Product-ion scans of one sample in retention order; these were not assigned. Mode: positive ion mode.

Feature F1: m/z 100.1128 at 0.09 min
m/z: 53.0390; y: 41 | m/z: 55.0544; y: 1000 | m/z: 83.0830; y: 778.

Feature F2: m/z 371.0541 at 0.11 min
m/z: 59.0626; y: 570 | m/z: 116.9680; y: 295 | m/z: 118.9801; y: 51 | m/z: 129.0572; y: 88 | m/z: 195.0355; y: 716 | m/z: 232.9788; y: 118 | m/z: 248.9664; y: 85 | m/z: 250.9914; y: 53 | m/z: 268.2608; y: 188 | m/z: 268.9542; y: 61 | m/z: 293.0043; y: 202 | m/z: 295.0045; y: 58 | m/z: 310.9906; y: 113 | m/z: 326.9283; y: 49 | m/z: 329.0024; y: 196 | m/z: 329.0226; y: 92 | m/z: 353.0465; y: 95 | m/z: 354.2039; y: 89 | m/z: 354.2250; y: 82 | m/z: 354.3367; y: 51 | m/z: 354.3813; y: 76 | m/z: 371.0530; y: 1000.

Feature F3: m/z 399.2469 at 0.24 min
m/z: 59.0600; y: 30 | m/z: 180.9694; y: 44 | m/z: 199.0646; y: 78 | m/z: 256.9524; y: 389 | m/z: 274.9636; y: 51 | m/z: 299.1497; y: 110 | m/z: 338.9519; y: 1000 | m/z: 356.9634; y: 94 | m/z: 381.3012; y: 47.

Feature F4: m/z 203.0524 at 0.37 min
m/z: 82.9444; y: 48 | m/z: 96.9223; y: 580 | m/z: 104.9880; y: 46 | m/z: 113.9469; y: 116 | m/z: 120.9671; y: 907 | m/z: 173.1130; y: 31 | m/z: 203.0523; y: 1000.

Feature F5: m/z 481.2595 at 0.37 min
m/z: 136.9401; y: 701 | m/z: 202.9695; y: 48 | m/z: 218.9429; y: 505 | m/z: 234.9164; y: 133 | m/z: 284.9732; y: 57 | m/z: 300.9451; y: 519 | m/z: 316.9200; y: 519 | m/z: 382.9476; y: 92 | m/z: 398.9238; y: 75 | m/z: 481.2599; y: 1000.

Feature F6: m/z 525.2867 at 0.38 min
m/z: 112.8953; y: 76 | m/z: 114.8922; y: 191 | m/z: 136.9397; y: 55 | m/z: 180.9677; y: 31 | m/z: 202.9708; y: 46 | m/z: 218.9457; y: 44 | m/z: 260.9263; y: 42 | m/z: 262.9242; y: 124 | m/z: 270.8250; y: 42 | m/z: 278.8998; y: 308 | m/z: 278.9565; y: 51 | m/z: 284.9711; y: 61 | m/z: 292.8713; y: 31 | m/z: 294.8745; y: 26 | m/z: 344.9821; y: 41 | m/z: 360.9584; y: 132 | m/z: 426.7719; y: 42 | m/z: 426.9296; y: 59 | m/z: 442.7363; y: 31 | m/z: 442.8907; y: 59 | m/z: 442.9084; y: 106 | m/z: 525.2889; y: 1000.

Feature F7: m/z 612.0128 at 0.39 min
m/z: 112.8951; y: 623 | m/z: 114.8947; y: 456 | m/z: 136.9385; y: 1000 | m/z: 218.9409; y: 591 | m/z: 234.9155; y: 910 | m/z: 268.8289; y: 336 | m/z: 270.8288; y: 365 | m/z: 292.8749; y: 968 | m/z: 294.8741; y: 425 | m/z: 296.8708; y: 248 | m/z: 300.9455; y: 259 | m/z: 308.8491; y: 296 | m/z: 316.9181; y: 983 | m/z: 317.9225; y: 364 | m/z: 332.8953; y: 581 | m/z: 333.8968; y: 288 | m/z: 414.8948; y: 380 | m/z: 415.8939; y: 530 | m/z: 488.8199; y: 236 | m/z: 512.8622; y: 253 | m/z: 513.8718; y: 689 | m/z: 513.9009; y: 242.

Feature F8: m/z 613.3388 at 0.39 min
m/z: 112.8956; y: 350 | m/z: 136.9400; y: 231 | m/z: 186.9952; y: 121 | m/z: 202.9675; y: 304 | m/z: 218.9405; y: 108 | m/z: 234.9181; y: 218 | m/z: 236.9145; y: 112 | m/z: 268.8297; y: 134 | m/z: 269.0011; y: 278 | m/z: 276.9017; y: 152 | m/z: 284.9745; y: 1000 | m/z: 292.8760; y: 428 | m/z: 293.8826; y: 97 | m/z: 294.8743; y: 126 | m/z: 334.8893; y: 89 | m/z: 366.9750; y: 167 | m/z: 432.8388; y: 184 | m/z: 433.0154; y: 183 | m/z: 448.9778; y: 875 | m/z: 514.8647; y: 226 | m/z: 530.8135; y: 170 | m/z: 530.9786; y: 559.

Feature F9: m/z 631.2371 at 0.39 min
m/z: 112.8958; y: 302 | m/z: 114.8924; y: 264 | m/z: 136.9397; y: 260 | m/z: 220.9415; y: 201 | m/z: 270.8313; y: 375 | m/z: 284.9726; y: 182 | m/z: 286.9793; y: 147 | m/z: 292.8727; y: 587 | m/z: 294.8699; y: 360 | m/z: 299.1408; y: 804 | m/z: 300.9500; y: 233 | m/z: 302.9500; y: 380 | m/z: 450.8063; y: 340 | m/z: 466.9578; y: 341 | m/z: 474.8453; y: 142 | m/z: 513.2039; y: 302 | m/z: 532.8155; y: 429 | m/z: 532.8586; y: 148 | m/z: 548.9564; y: 383 | m/z: 571.2148; y: 151 | m/z: 613.2232; y: 261 | m/z: 631.2292; y: 1000.

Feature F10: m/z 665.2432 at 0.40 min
m/z: 112.8949; y: 675 | m/z: 114.8915; y: 515 | m/z: 136.9370; y: 452 | m/z: 218.9455; y: 524 | m/z: 220.9459; y: 518 | m/z: 292.8771; y: 1000 | m/z: 294.8745; y: 806 | m/z: 298.1011; y: 408 | m/z: 315.0953; y: 810 | m/z: 315.1305; y: 926 | m/z: 333.1171; y: 508 | m/z: 443.1467; y: 434 | m/z: 500.8869; y: 445 | m/z: 529.1979; y: 618 | m/z: 529.2235; y: 448 | m/z: 547.2264; y: 465 | m/z: 564.9430; y: 615 | m/z: 566.7544; y: 443 | m/z: 566.9289; y: 420 | m/z: 605.2277; y: 727 | m/z: 627.2123; y: 873 | m/z: 647.2427; y: 709.

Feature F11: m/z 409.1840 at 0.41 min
m/z: 112.8950; y: 104 | m/z: 114.8929; y: 142 | m/z: 136.9396; y: 50 | m/z: 138.9391; y: 13 | m/z: 210.8725; y: 17 | m/z: 212.8688; y: 54 | m/z: 234.9191; y: 22 | m/z: 236.9143; y: 9 | m/z: 268.8330; y: 14 | m/z: 308.8533; y: 27 | m/z: 310.8476; y: 245 | m/z: 409.1842; y: 1000.

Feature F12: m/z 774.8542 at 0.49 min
m/z: 160.9025; y: 203 | m/z: 182.0143; y: 54 | m/z: 218.9330; y: 620 | m/z: 234.9194; y: 122 | m/z: 316.9203; y: 568 | m/z: 332.8770; y: 655 | m/z: 398.9352; y: 159 | m/z: 414.8915; y: 406 | m/z: 496.9232; y: 267 | m/z: 572.7531; y: 382 | m/z: 578.8184; y: 192 | m/z: 578.8914; y: 288 | m/z: 670.8683; y: 207 | m/z: 676.8326; y: 208 | m/z: 714.5793; y: 427 | m/z: 716.8183; y: 214 | m/z: 774.8458; y: 1000 | m/z: 774.8604; y: 444.

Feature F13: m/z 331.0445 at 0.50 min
m/z: 56.9672; y: 24 | m/z: 124.0065; y: 22 | m/z: 128.0034; y: 30 | m/z: 136.9404; y: 30 | m/z: 163.0573; y: 21 | m/z: 165.0365; y: 19 | m/z: 166.9498; y: 30 | m/z: 172.0296; y: 20 | m/z: 179.0507; y: 25 | m/z: 181.0640; y: 77 | m/z: 182.0126; y: 23 | m/z: 183.0417; y: 29 | m/z: 207.0423; y: 149 | m/z: 225.0553; y: 192 | m/z: 232.9912; y: 36 | m/z: 243.0701; y: 55 | m/z: 251.0330; y: 108 | m/z: 269.0426; y: 217 | m/z: 270.9480; y: 433 | m/z: 287.0555; y: 429 | m/z: 296.2313; y: 20 | m/z: 331.0444; y: 1000.

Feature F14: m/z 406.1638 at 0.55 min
m/z: 105.0691; y: 63 | m/z: 106.0727; y: 54 | m/z: 115.1223; y: 34 | m/z: 121.0648; y: 48 | m/z: 122.0689; y: 47 | m/z: 196.0400; y: 35 | m/z: 210.0879; y: 81 | m/z: 214.0490; y: 38 | m/z: 242.0056; y: 35 | m/z: 268.1223; y: 49 | m/z: 269.1343; y: 34 | m/z: 275.1740; y: 35 | m/z: 284.0219; y: 88 | m/z: 286.0084; y: 44 | m/z: 292.2076; y: 39 | m/z: 302.0249; y: 94 | m/z: 302.1844; y: 93 | m/z: 346.0195; y: 1000 | m/z: 376.2582; y: 157 | m/z: 388.1784; y: 43 | m/z: 389.1861; y: 374 | m/z: 406.1636; y: 466.

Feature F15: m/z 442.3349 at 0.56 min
m/z: 59.0523; y: 126 | m/z: 117.0930; y: 131 | m/z: 175.1309; y: 203 | m/z: 233.1682; y: 85 | m/z: 291.2112; y: 55 | m/z: 327.2899; y: 59 | m/z: 349.2670; y: 78 | m/z: 405.9619; y: 185 | m/z: 407.2474; y: 56 | m/z: 425.3099; y: 1000 | m/z: 442.3360; y: 777.

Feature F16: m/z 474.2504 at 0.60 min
m/z: 59.0630; y: 530 | m/z: 60.0660; y: 61 | m/z: 70.0672; y: 37 | m/z: 88.0774; y: 443 | m/z: 105.0705; y: 47 | m/z: 331.1363; y: 42 | m/z: 376.2627; y: 99 | m/z: 387.1811; y: 151 | m/z: 403.3140; y: 37 | m/z: 414.2069; y: 1000 | m/z: 426.2548; y: 39 | m/z: 432.2099; y: 116 | m/z: 439.3305; y: 39 | m/z: 457.3414; y: 120 | m/z: 472.7226; y: 41.

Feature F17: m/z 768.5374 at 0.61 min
m/z: 376.2585; y: 1000 | m/z: 393.2849; y: 759 | m/z: 751.5096; y: 175 | m/z: 768.5359; y: 176.

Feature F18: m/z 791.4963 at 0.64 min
m/z: 414.2152; y: 331 | m/z: 415.2185; y: 558 | m/z: 416.2165; y: 1000.

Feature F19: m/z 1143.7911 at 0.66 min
m/z: 376.2602; y: 548 | m/z: 393.2867; y: 1000 | m/z: 751.5123; y: 323 | m/z: 768.5369; y: 776 | m/z: 1143.7933; y: 189.

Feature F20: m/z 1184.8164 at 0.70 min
m/z: 434.3120; y: 1000 | m/z: 809.5637; y: 325 | m/z: 1184.8175; y: 125.

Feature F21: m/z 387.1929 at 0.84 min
m/z: 83.0513; y: 70 | m/z: 175.0154; y: 359 | m/z: 229.1021; y: 35 | m/z: 231.0802; y: 55 | m/z: 257.0605; y: 51 | m/z: 258.0600; y: 68 | m/z: 275.0676; y: 56 | m/z: 313.1208; y: 181 | m/z: 314.1235; y: 557 | m/z: 331.1282; y: 861 | m/z: 370.1848; y: 662 | m/z: 387.1941; y: 1000.

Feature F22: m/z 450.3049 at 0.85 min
m/z: 59.0636; y: 88 | m/z: 155.0713; y: 18 | m/z: 308.1910; y: 23 | m/z: 337.0278; y: 21 | m/z: 338.0268; y: 55 | m/z: 349.1401; y: 21 | m/z: 389.9980; y: 17 | m/z: 391.1518; y: 24 | m/z: 391.1683; y: 52 | m/z: 392.2490; y: 42 | m/z: 394.0895; y: 96 | m/z: 397.3072; y: 74 | m/z: 406.2326; y: 16 | m/z: 409.1725; y: 385 | m/z: 415.2410; y: 20 | m/z: 415.3313; y: 63 | m/z: 432.8878; y: 29 | m/z: 433.1537; y: 239 | m/z: 433.1895; y: 34 | m/z: 433.2195; y: 21 | m/z: 433.3229; y: 86 | m/z: 450.3015; y: 1000.

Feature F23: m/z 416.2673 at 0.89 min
m/z: 89.0617; y: 91 | m/z: 119.0838; y: 98 | m/z: 120.0906; y: 61 | m/z: 129.0613; y: 30 | m/z: 133.0851; y: 105 | m/z: 151.0899; y: 35 | m/z: 151.0976; y: 165 | m/z: 199.0711; y: 67 | m/z: 227.0434; y: 56 | m/z: 257.2457; y: 36 | m/z: 299.1633; y: 38 | m/z: 314.9944; y: 63 | m/z: 318.2686; y: 55 | m/z: 319.2854; y: 1000 | m/z: 336.3079; y: 399 | m/z: 343.1291; y: 213 | m/z: 371.1875; y: 77 | m/z: 399.1743; y: 38 | m/z: 399.1955; y: 231 | m/z: 399.2356; y: 67 | m/z: 399.2545; y: 142 | m/z: 399.2874; y: 133.

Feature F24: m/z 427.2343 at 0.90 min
m/z: 59.0624; y: 363 | m/z: 232.9915; y: 44 | m/z: 262.9789; y: 24 | m/z: 344.9780; y: 12 | m/z: 363.3238; y: 17 | m/z: 367.0322; y: 14 | m/z: 373.3141; y: 15 | m/z: 391.3431; y: 26 | m/z: 427.2360; y: 1000.

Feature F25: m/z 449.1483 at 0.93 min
m/z: 83.0492; y: 35 | m/z: 109.0989; y: 36 | m/z: 260.9935; y: 140 | m/z: 337.0279; y: 356 | m/z: 360.9630; y: 49 | m/z: 367.2485; y: 50 | m/z: 389.1220; y: 68 | m/z: 393.0883; y: 993 | m/z: 393.1199; y: 34 | m/z: 396.2972; y: 52 | m/z: 413.3295; y: 123 | m/z: 431.3388; y: 306 | m/z: 449.1519; y: 1000.

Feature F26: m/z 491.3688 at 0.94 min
m/z: 59.0626; y: 429 | m/z: 116.1058; y: 28 | m/z: 195.0398; y: 430 | m/z: 308.1902; y: 92 | m/z: 334.9480; y: 193 | m/z: 368.9828; y: 253 | m/z: 368.9983; y: 51 | m/z: 386.9994; y: 155 | m/z: 387.2048; y: 52 | m/z: 387.2576; y: 155 | m/z: 388.1830; y: 52 | m/z: 392.2505; y: 52 | m/z: 420.3573; y: 216 | m/z: 431.0073; y: 164 | m/z: 431.1420; y: 164 | m/z: 431.1933; y: 218 | m/z: 473.3195; y: 172 | m/z: 491.3694; y: 1000.

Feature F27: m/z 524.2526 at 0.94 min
m/z: 331.1339; y: 138 | m/z: 377.0903; y: 70 | m/z: 387.1949; y: 85 | m/z: 394.0860; y: 45 | m/z: 395.0984; y: 223 | m/z: 433.1593; y: 92 | m/z: 451.1619; y: 1000 | m/z: 507.2291; y: 91 | m/z: 524.2500; y: 111.

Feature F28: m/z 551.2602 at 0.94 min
m/z: 59.0601; y: 15 | m/z: 368.9883; y: 128 | m/z: 431.1772; y: 28 | m/z: 491.1769; y: 29 | m/z: 491.2144; y: 88 | m/z: 491.2473; y: 118 | m/z: 491.3098; y: 118 | m/z: 533.3680; y: 92 | m/z: 534.3756; y: 31 | m/z: 549.4835; y: 62 | m/z: 551.2623; y: 1000.

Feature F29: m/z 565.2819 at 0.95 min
m/z: 59.0627; y: 65 | m/z: 116.9673; y: 6 | m/z: 195.0368; y: 99 | m/z: 329.0118; y: 16 | m/z: 353.0512; y: 16 | m/z: 371.0540; y: 136 | m/z: 371.0748; y: 50 | m/z: 393.0798; y: 29 | m/z: 449.1526; y: 58 | m/z: 483.2007; y: 25 | m/z: 505.1992; y: 26 | m/z: 505.3243; y: 83 | m/z: 506.2173; y: 20 | m/z: 509.2187; y: 181 | m/z: 565.2778; y: 1000.

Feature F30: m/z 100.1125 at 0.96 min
m/z: 53.0434; y: 37 | m/z: 55.0574; y: 1000 | m/z: 83.0870; y: 715 | m/z: 100.1141; y: 509.

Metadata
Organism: Homo sapiens
Study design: Plasma from patients with treatment-resistant depression undergoing electroconvulsive therapy was profiled by untargeted LC-MS. Samples were taken before the first ECT treatment and about 3 weeks later, before the tenth treatment, to look for biomarkers of treatment response.
Sample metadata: material: blood plasma; time: baseline before first ECT; clinical group: treatment-resistant depression; method: QTOF positive mode; treatment: electroconvulsive therapy
Data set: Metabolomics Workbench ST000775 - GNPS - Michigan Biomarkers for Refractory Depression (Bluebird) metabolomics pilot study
